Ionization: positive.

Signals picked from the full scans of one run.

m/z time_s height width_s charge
572.439 713 7.2e1 13 -
616.461 713 5.4e1 9 -
441.367 714 4.0e1 12 -
484.387 715 1.3e2 11 1
379.309 715 5.3e1 11 -
542.429 717 4.8e1 10 -
141.964 718 6.8e1 18 -
143.966 719 4.3e1 28 -
484.383 719 1.4e2 5 -
366.323 720 4.7e1 4 -
130.972 720 4.2e1 22 -
542.436 721 5.1e1 4 -
401.291 722 4.4e1 9 -
380.326 722 4.2e1 7 -
586.453 722 3.8e1 6 -
396.334 723 7.5e1 12 -
110.021 724 6.8e1 6 -
182.976 724 6.5e1 5 -
410.351 724 6.9e1 18 -
423.332 727 5.8e1 11 -
616.467 727 5.1e1 7 1
366.325 728 6.6e1 7 -
115.969 729 3.8e1 25 -
616.461 730 6.2e1 7 -
485.388 730 5.7e1 17 -
572.439 730 9.7e1 14 1
498.402 731 6.8e1 24 -
401.286 731 4.5e1 8 -
380.332 732 4.6e1 11 -
141.965 732 6.7e1 7 -
529.417 732 4.9e1 19 1
410.352 733 8.4e1 20 1
542.421 733 5.0e1 15 -
454.377 733 8.8e1 18 -
484.386 734 1.8e2 17 1
528.413 734 1.5e2 33 -
498.395 734 5.9e1 7 -
423.337 735 4.7e1 14 -
440.361 736 1.5e2 32 -
396.337 736 7.5e1 25 -
379.309 736 6.5e1 19 -
498.404 738 6.2e1 13 -
380.337 740 4.1e1 7 -
141.963 742 5.1e1 2 -
440.359 743 7.4e1 4 -
528.414 744 6.7e1 10 -
335.283 745 4.8e1 11 -
512.419 746 4.3e1 10 -
184.994 746 6.7e1 6 -
182.976 747 6.3e1 7 -
396.338 747 5.6e1 6 -
396.343 750 4.9e1 2 -
454.383 750 4.7e1 10 -
556.444 751 4.3e1 22 -
556.437 752 4.2e1 10 -
440.358 752 6.8e1 7 -
528.413 753 6.0e1 19 -
366.378 753 4.1e1 4 -
223.995 754 3.9e1 20 -
498.397 755 4.4e1 5 -
182.975 757 6.6e1 9 -
468.393 758 5.4e1 21 -
130.013 758 4.4e1 17 -
600.467 758 4.4e1 5 1
149.028 760 1.2e2 28 -
556.439 760 5.3e1 21 1
410.357 760 4.8e1 7 -
205.091 761 4.1e1 23 -
424.374 766 4.2e1 6 -
205.095 766 3.9e1 4 -
484.392 767 6.0e1 3 -
528.418 768 5.4e1 8 -
223.996 769 4.4e1 3 -
600.458 769 4.0e1 10 -
182.967 770 6.1e1 4 -
454.379 771 4.6e1 33 -
410.352 771 5.1e1 7 -
165.991 771 3.9e1 21 -
468.386 772 4.7e1 6 -
141.002 772 4.2e1 3 -
223.991 773 4.0e1 5 -
130.013 774 4.4e1 25 -
600.461 775 4.2e1 9 -
424.364 776 4.9e1 6 -
512.415 776 5.5e1 9 -
186.976 777 7.3e1 16 -
143.963 777 3.9e1 5 -
101.074 779 5.8e1 80 -
182.973 780 8.9e1 8 -
182.968 780 7.8e1 8 -
149.961 781 4.1e1 11 -
570.445 781 4.6e1 7 -
143.966 782 6.7e1 22 -
141.001 782 4.9e1 9 -
614.481 783 4.3e1 15 -
165.989 783 4.0e1 14 -
186.980 784 6.7e1 6 -
154.982 785 6.1e1 5 -
512.410 786 4.9e1 7 -
424.365 786 3.8e1 4 -
484.388 787 6.5e1 4 -
223.994 787 6.5e1 13 -
440.357 787 5.5e1 3 -
410.354 787 5.4e1 8 -
468.387 788 4.7e1 5 -
396.346 789 4.2e1 5 -
141.990 790 4.1e1 6 -
149.958 791 3.9e1 9 -
154.970 791 4.5e1 5 -
182.973 792 9.3e1 9 -
484.387 794 6.2e1 21 -
454.377 794 3.8e1 10 -
186.978 795 6.7e1 3 -
512.400 795 4.3e1 4 -
184.991 796 1.1e2 61 -
526.429 796 5.1e1 17 -
154.976 796 5.8e1 7 -
141.964 798 6.1e1 26 -
165.991 798 4.8e1 28 -
366.323 798 3.9e1 4 -
528.415 799 6.2e1 28 -
512.415 800 4.4e1 11 -
614.484 801 4.4e1 8 -
526.436 802 5.7e1 9 -
141.990 802 4.5e1 8 -
149.029 802 3.8e1 38 -
468.392 802 5.1e1 19 -
396.343 803 4.6e1 10 -
658.511 803 4.4e1 19 -
186.986 803 7.1e1 4 -
556.447 804 4.5e1 8 -
528.423 804 4.7e1 5 -
396.352 804 4.3e1 5 -
746.569 805 4.1e1 7 -
149.960 805 4.2e1 13 -
424.369 806 5.1e1 5 -
454.378 807 4.1e1 8 -
440.367 807 6.0e1 12 -
340.364 808 7.1e1 7 -
366.334 808 4.4e1 14 -
141.991 810 6.0e1 9 -
570.458 810 5.7e1 30 -
639.281 811 7.0e1 18 -
154.976 811 5.8e1 10 -
340.362 811 6.4e1 14 -
141.962 814 5.0e1 6 -
513.448 814 4.1e1 4 -
484.392 815 6.8e1 7 -
335.282 815 3.8e1 10 -
454.378 816 4.2e1 5 -
572.437 817 4.4e1 6 -
186.982 817 7.5e1 9 -
658.512 817 6.3e1 14 -
396.346 817 4.8e1 13 -
366.325 817 4.6e1 6 -
790.580 818 6.0e1 5 -
154.971 818 4.6e1 5 -
528.415 819 6.1e1 14 -
335.285 819 4.1e1 7 -
746.573 819 6.6e1 5 -
440.366 819 5.5e1 9 -
482.413 819 5.0e1 12 -
484.385 820 6.5e1 6 -
165.994 820 4.2e1 4 -
440.359 820 5.7e1 7 -
158.968 820 5.4e1 19 -
452.416 821 3.8e1 8 -
746.558 821 8.8e1 14 -
790.587 821 7.9e1 16 -
410.362 822 6.3e1 22 -
571.461 822 3.8e1 5 -
528.421 822 5.9e1 5 1
834.609 823 5.6e1 24 -
154.975 823 5.2e1 3 -
659.502 823 4.7e1 6 1
498.404 823 5.1e1 19 -
512.412 824 4.7e1 15 -
454.382 825 5.1e1 19 -
556.442 825 4.6e1 14 -
424.383 825 6.6e1 11 -
394.347 825 3.8e1 10 -
702.540 826 1.0e2 10 -
149.960 826 4.4e1 15 -
427.390 826 3.8e1 4 -
154.977 827 5.4e1 4 -
422.380 828 4.2e1 7 -
424.387 828 6.7e1 6 -
143.965 829 7.7e1 42 -
615.492 829 4.3e1 3 -
468.390 829 5.4e1 6 -
158.970 829 5.0e1 6 -
659.517 829 4.4e1 9 -
165.991 829 3.9e1 20 -
570.458 830 9.6e1 14 -
528.416 830 6.5e1 5 -
572.462 830 6.1e1 10 -
141.991 830 5.2e1 10 -
450.405 830 5.7e1 6 -
380.338 830 4.2e1 5 -
790.582 831 9.0e1 15 -
512.419 831 5.7e1 17 -
556.447 831 4.9e1 12 1
615.480 832 7.2e1 5 -
659.510 832 6.2e1 2 -
791.585 832 4.3e1 12 -
614.488 833 1.4e2 11 -
186.984 833 8.5e1 10 -
747.562 833 5.4e1 9 -
791.595 833 4.3e1 6 -
366.333 833 3.9e1 3 -
396.346 834 4.4e1 5 -
672.521 834 4.1e1 8 -
452.417 835 6.2e1 11 -
427.392 836 3.8e1 11 -
440.369 836 7.0e1 7 -
702.535 837 1.3e2 41 1
410.364 837 7.4e1 16 -
434.381 837 4.0e1 5 -
424.384 837 9.0e1 8 -
394.355 837 4.4e1 14 -
158.972 837 4.2e1 7 -
566.573 837 3.9e1 3 -
186.987 838 6.5e1 5 -
436.398 838 5.7e1 16 -
716.562 838 4.1e1 16 -
448.393 838 3.9e1 7 -
380.329 838 3.9e1 5 -
182.968 838 1.1e2 4 -
154.977 838 6.6e1 5 -
141.001 839 7.3e1 69 -
445.124 839 5.8e1 7 -
584.482 839 4.6e1 4 1
149.960 839 3.9e1 45 -
746.560 839 1.1e2 23 1
439.410 839 4.2e1 4 -
527.436 840 4.5e1 6 -
422.373 840 5.1e1 7 -
335.284 840 4.4e1 6 -
487.376 840 4.3e1 12 -
451.406 840 3.9e1 4 -
658.512 841 1.3e2 47 -
616.460 841 4.0e1 15 -
482.409 841 9.9e1 2 -
615.483 841 5.9e1 4 -
396.347 842 5.0e1 7 -
465.407 842 4.5e1 3 -
371.111 842 4.1e1 5 -
410.358 843 7.5e1 8 1
703.549 843 4.7e1 4 -
462.412 843 4.9e1 15 -
476.429 843 4.6e1 11 -
140.999 844 5.8e1 3 -
158.969 844 5.0e1 20 -
439.397 844 4.9e1 8 -
366.326 844 4.2e1 3 -
606.596 844 4.0e1 11 -
570.462 844 1.5e2 54 -
408.370 844 5.8e1 8 -
522.503 844 4.7e1 4 -
614.489 845 1.4e2 51 1
526.431 845 1.2e2 3 -
527.442 845 4.5e1 7 -
450.411 845 5.6e1 12 -
703.543 845 5.4e1 10 -
659.526 845 4.7e1 5 -
834.613 845 4.5e1 13 -
590.554 845 4.2e1 6 -
492.449 845 4.0e1 7 -
548.515 845 3.8e1 7 -
564.547 846 4.5e1 7 -
182.970 846 1.3e2 52 1
498.406 846 5.4e1 10 -
790.592 847 6.5e1 19 1
572.458 847 6.2e1 11 -
422.381 847 5.3e1 7 -
440.360 847 6.4e1 9 -
552.554 847 3.9e1 8 -
556.444 848 4.3e1 5 -
534.497 848 4.1e1 9 -
512.419 848 5.5e1 5 -
540.451 848 5.2e1 17 -
243.890 848 4.6e1 4 -
662.234 849 4.8e1 12 -
154.975 849 4.6e1 5 -
421.356 849 4.5e1 9 -
490.449 849 3.9e1 9 -
453.413 850 4.8e1 7 -
578.566 850 3.9e1 16 -
482.411 850 1.2e2 7 1
571.463 850 6.3e1 12 -
448.393 850 4.8e1 11 -
678.251 851 4.3e1 8 -
747.565 851 4.2e1 10 -
590.562 851 3.9e1 3 -
604.579 851 3.8e1 4 -
661.230 852 9.9e1 11 -
571.469 852 6.6e1 25 -
436.392 852 5.8e1 9 -
421.354 852 4.3e1 4 -
427.401 852 3.9e1 10 -
439.407 852 4.8e1 6 -
412.402 852 4.4e1 12 -
454.405 853 7.6e1 6 -
672.508 853 5.0e1 5 -
526.435 853 1.2e2 24 -
746.565 853 8.0e1 2 -
599.422 853 4.4e1 6 -
556.444 853 4.3e1 4 -
576.553 853 4.3e1 11 -
560.517 853 4.3e1 10 -
572.472 854 7.3e1 4 -
356.394 854 6.0e1 9 -
542.439 854 4.4e1 5 -
592.570 854 4.1e1 5 -
490.436 854 5.1e1 3 -
453.425 855 5.6e1 6 -
520.486 855 4.5e1 4 -
496.441 855 8.2e1 5 -
633.421 855 5.9e1 11 -
536.513 855 5.4e1 3 -
480.448 855 4.3e1 6 -
423.359 856 5.1e1 9 -
440.432 856 5.0e1 4 -
145.959 856 4.2e1 7 -
590.558 856 4.1e1 4 -
186.984 856 9.0e1 11 -
465.407 856 6.4e1 6 -
633.412 856 4.7e1 13 -
474.410 856 4.5e1 13 -
366.322 856 4.2e1 4 -
440.425 857 6.6e1 7 -
422.376 857 5.5e1 9 -
659.514 857 5.1e1 3 -
165.993 857 3.8e1 18 -
440.366 857 7.4e1 10 -
564.547 857 5.1e1 5 -
617.426 857 5.0e1 3 -
492.456 857 5.0e1 10 -
570.457 858 1.4e2 5 -
592.583 858 4.6e1 4 -
379.317 858 4.0e1 5 -
494.476 859 4.6e1 6 -
482.418 859 1.2e2 7 1
502.436 859 5.1e1 7 -
408.370 860 7.5e1 11 -
571.464 860 6.8e1 9 -
661.222 860 4.3e1 5 -
182.969 860 1.3e2 14 1
527.437 860 5.0e1 8 -
467.441 860 4.8e1 6 -
576.544 860 4.4e1 3 -
528.422 861 8.5e1 30 -
496.421 861 5.9e1 4 -
510.496 861 4.2e1 3 -
143.967 861 8.7e1 10 -
462.408 861 6.3e1 10 -
439.411 861 5.6e1 5 -
578.562 861 5.3e1 9 -
508.486 861 5.1e1 12 -
465.411 862 6.4e1 5 -
540.449 862 5.2e1 5 -
606.593 862 5.0e1 8 -
524.516 862 4.8e1 10 -
377.330 862 4.3e1 16 -
380.334 862 4.2e1 10 -
572.463 862 6.8e1 5 -
356.390 862 3.8e1 3 -
410.360 863 6.8e1 5 -
546.498 863 4.9e1 5 -
584.481 863 4.8e1 11 -
451.411 863 4.8e1 12 -
243.893 863 4.4e1 5 -
454.439 863 8.6e1 7 -
366.326 863 5.3e1 6 -
590.570 863 4.7e1 9 -
394.358 863 3.9e1 4 -
482.413 864 1.1e2 8 -
453.425 864 5.4e1 4 -
564.549 864 5.2e1 5 -
520.492 864 4.7e1 6 -
463.413 864 4.5e1 13 -
149.028 864 4.0e1 36 -
476.428 864 7.8e1 21 -
408.373 864 6.5e1 2 -
536.513 864 5.6e1 9 -
422.383 864 5.0e1 4 -
485.395 864 4.4e1 11 -
489.414 864 3.9e1 3 -
439.403 865 6.4e1 4 -
512.421 865 6.1e1 16 -
504.451 865 5.8e1 8 -
574.520 865 4.7e1 6 -
516.454 865 4.2e1 7 -
588.547 865 3.9e1 8 -
484.391 866 9.6e1 55 -
702.536 866 7.9e1 16 -
440.424 866 8.0e1 3 -
746.565 866 6.9e1 37 -
468.456 866 6.4e1 3 -
550.531 866 6.0e1 6 -
